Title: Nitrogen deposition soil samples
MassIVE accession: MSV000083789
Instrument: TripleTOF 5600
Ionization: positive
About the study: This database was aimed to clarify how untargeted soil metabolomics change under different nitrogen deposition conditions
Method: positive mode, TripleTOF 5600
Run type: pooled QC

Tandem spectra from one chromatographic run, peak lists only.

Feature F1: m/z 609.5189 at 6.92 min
[133.1003,33]
[149.1315,31]
[253.1252,36]
[261.2260,73]
[279.2300,373]
[280.2371,167]
[280.2618,57]
[295.2282,59]
[296.2581,1000]
[297.2629,182]
[314.3376,81]
[355.0681,53]

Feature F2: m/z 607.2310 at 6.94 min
[83.0524,439]
[180.0754,539]
[193.0906,298]
[209.0880,464]
[223.0972,1000]
[227.0904,323]
[287.1205,363]
[318.2452,573]
[321.1191,288]
[327.1470,387]
[336.0953,393]
[488.2328,355]
[589.4214,520]
[607.2294,264]

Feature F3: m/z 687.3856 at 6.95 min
[147.0831,28]
[163.0780,70]
[280.2619,118]
[323.2563,42]
[373.1965,60]
[390.2566,46]
[390.2916,31]
[409.2054,32]
[483.1612,17]
[483.1876,86]
[493.3308,35]
[585.2479,57]
[687.3798,1000]

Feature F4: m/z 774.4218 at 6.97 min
[105.0719,243]
[121.0585,261]
[145.0677,1000]
[205.1209,680]
[223.1220,177]
[263.2333,770]
[280.2617,298]
[296.2595,408]
[479.2646,519]
[710.4355,948]
[733.4023,321]
[739.4507,968]
[774.4330,655]

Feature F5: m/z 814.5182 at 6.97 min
[100.1105,55]
[182.1170,282]
[200.1235,206]
[272.1571,135]
[280.2598,30]
[318.2424,97]
[779.4715,101]
[797.4175,103]
[797.4802,1000]
[797.5118,462]
[814.5161,671]

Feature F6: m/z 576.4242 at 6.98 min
[128.1066,47]
[147.1161,43]
[149.0223,377]
[151.1560,52]
[205.0870,101]
[223.0984,59]
[245.2252,176]
[263.2353,296]
[279.1577,185]
[280.2638,1000]
[281.2549,70]
[296.2621,54]
[297.2599,68]
[318.2415,67]

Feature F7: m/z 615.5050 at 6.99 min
[318.2384,1000]
[319.2404,102]
[320.2523,211]

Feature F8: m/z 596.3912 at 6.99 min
[263.2359,53]
[264.2423,36]
[279.2325,34]
[280.2633,182]
[281.2642,172]
[296.2538,40]
[318.2400,1000]

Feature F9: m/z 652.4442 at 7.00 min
[163.0750,35]
[249.1445,44]
[280.2657,31]
[296.2612,214]
[297.2789,119]
[298.2720,96]
[318.2415,1000]
[355.2023,87]
[437.3340,288]
[453.3304,59]
[617.3568,115]
[652.4457,236]

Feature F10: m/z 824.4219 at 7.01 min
[217.0917,134]
[253.0883,651]
[280.2578,198]
[285.1130,1000]
[291.1008,143]
[323.1318,250]
[359.1265,119]
[425.1938,215]
[483.1801,809]
[553.2199,172]
[585.2444,656]
[585.2719,160]
[687.3128,666]
[705.3312,148]

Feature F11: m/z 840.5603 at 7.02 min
[89.0639,29]
[133.0868,50]
[161.0585,27]
[277.2150,54]
[279.2314,60]
[280.2333,29]
[291.1019,57]
[296.2603,362]
[297.2637,264]
[323.1258,68]
[601.2692,66]
[703.3473,29]
[823.5202,118]
[840.5666,1000]

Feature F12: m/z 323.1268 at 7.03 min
[161.0579,497]
[202.0740,668]
[203.0836,647]
[219.0782,211]
[231.0736,419]
[232.0819,163]
[247.0670,154]
[248.0789,560]
[259.0723,630]
[260.0759,258]
[263.1036,361]
[276.0720,252]
[291.0945,1000]
[323.1240,529]

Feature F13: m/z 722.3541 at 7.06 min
[131.0490,68]
[163.0742,141]
[215.0665,225]
[307.0965,731]
[307.1235,90]
[339.1221,1000]
[339.1444,31]
[427.2428,70]
[441.1770,287]

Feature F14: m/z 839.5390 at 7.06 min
[279.2354,239]
[295.3363,82]
[296.2576,1000]
[425.1987,98]

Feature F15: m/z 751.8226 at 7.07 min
[69.0353,339]
[133.0856,74]
[155.0700,366]
[327.1451,209]
[367.1325,74]
[383.1014,163]
[431.1988,107]
[453.1705,164]
[469.1527,83]
[539.2117,447]
[555.1663,121]
[729.2661,242]
[749.8433,70]
[751.8156,1000]

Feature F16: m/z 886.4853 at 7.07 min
[247.1488,106]
[394.2101,52]
[471.2032,56]
[493.2833,58]
[513.2845,59]
[541.2682,60]
[573.2877,114]
[595.3173,53]
[640.3270,55]
[640.3530,82]
[694.3997,68]
[787.4200,188]
[868.4532,70]
[886.4844,1000]

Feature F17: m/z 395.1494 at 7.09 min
[83.0933,92]
[91.0519,48]
[100.1148,364]
[131.0489,259]
[149.0584,61]
[151.0446,62]
[161.0604,1000]
[163.0396,273]
[191.0358,104]
[219.1071,279]
[241.1204,156]
[311.0902,178]
[339.0917,626]
[395.1533,399]

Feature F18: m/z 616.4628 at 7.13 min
[318.2408,979]
[319.2440,1000]
[320.2542,130]
[321.2595,73]
[616.4648,65]

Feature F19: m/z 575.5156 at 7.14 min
[161.0589,470]
[179.0685,248]
[193.0865,993]
[199.0692,262]
[243.2087,207]
[245.2284,374]
[261.2154,215]
[279.2290,927]
[280.2546,489]
[296.2567,1000]
[318.2294,545]
[323.1328,239]
[393.1653,237]
[425.1971,438]

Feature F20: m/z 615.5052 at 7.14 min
[318.2414,1000]
[319.2439,121]
[320.2538,131]

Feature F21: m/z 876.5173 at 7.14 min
[193.0858,69]
[317.1462,70]
[318.2400,639]
[479.1955,32]
[581.2706,1000]
[581.3908,114]
[787.4966,42]

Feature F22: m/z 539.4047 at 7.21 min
[69.0717,62]
[282.0433,378]
[377.3485,146]
[378.3315,292]
[492.4440,1000]
[537.3478,871]

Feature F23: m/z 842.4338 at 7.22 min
[80.0525,249]
[161.0596,490]
[179.0712,528]
[199.0780,357]
[321.1122,362]
[423.1797,330]
[425.1921,174]
[461.1825,181]
[483.1778,352]
[585.2471,1000]
[687.3021,860]
[687.3579,221]
[705.3344,425]
[785.3885,591]

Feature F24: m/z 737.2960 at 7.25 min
[285.1078,72]
[311.0543,94]
[313.0737,199]
[327.0869,116]
[339.1222,324]
[365.0992,112]
[367.1195,246]
[625.1714,479]
[663.2222,110]
[669.2339,111]
[681.2203,1000]
[681.2471,251]
[702.4447,142]
[737.2943,290]

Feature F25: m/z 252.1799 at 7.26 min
[45.0400,272]
[57.0740,123]
[73.0301,1000]
[89.0583,211]
[105.0741,125]
[151.0978,50]
[196.0615,114]

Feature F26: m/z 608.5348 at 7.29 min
[169.1202,36]
[177.1262,46]
[233.2285,88]
[243.2107,33]
[261.2256,56]
[279.2303,129]
[296.2596,1000]
[433.3047,38]
[451.3177,54]

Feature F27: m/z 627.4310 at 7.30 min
[163.0774,49]
[280.2617,158]
[280.2854,32]
[298.2753,108]
[330.1784,205]
[330.3378,1000]
[331.3449,102]
[332.3433,79]

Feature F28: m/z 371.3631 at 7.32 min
[73.0492,239]
[74.0966,148]
[81.0717,193]
[82.0155,147]
[109.1045,203]
[123.1186,144]
[183.1379,234]
[250.9702,308]
[265.0286,141]
[266.9998,1000]
[281.0507,163]
[289.1391,147]
[353.2685,203]
[355.0689,366]

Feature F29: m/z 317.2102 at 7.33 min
[79.0559,199]
[81.0711,122]
[97.1046,22]
[109.1060,94]
[211.0982,33]
[246.2382,141]
[317.2056,1000]

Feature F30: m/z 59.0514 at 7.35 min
[41.0418,43]
[42.0136,151]
[43.0201,1000]
[44.0272,52]
[53.0046,82]
[54.0096,66]
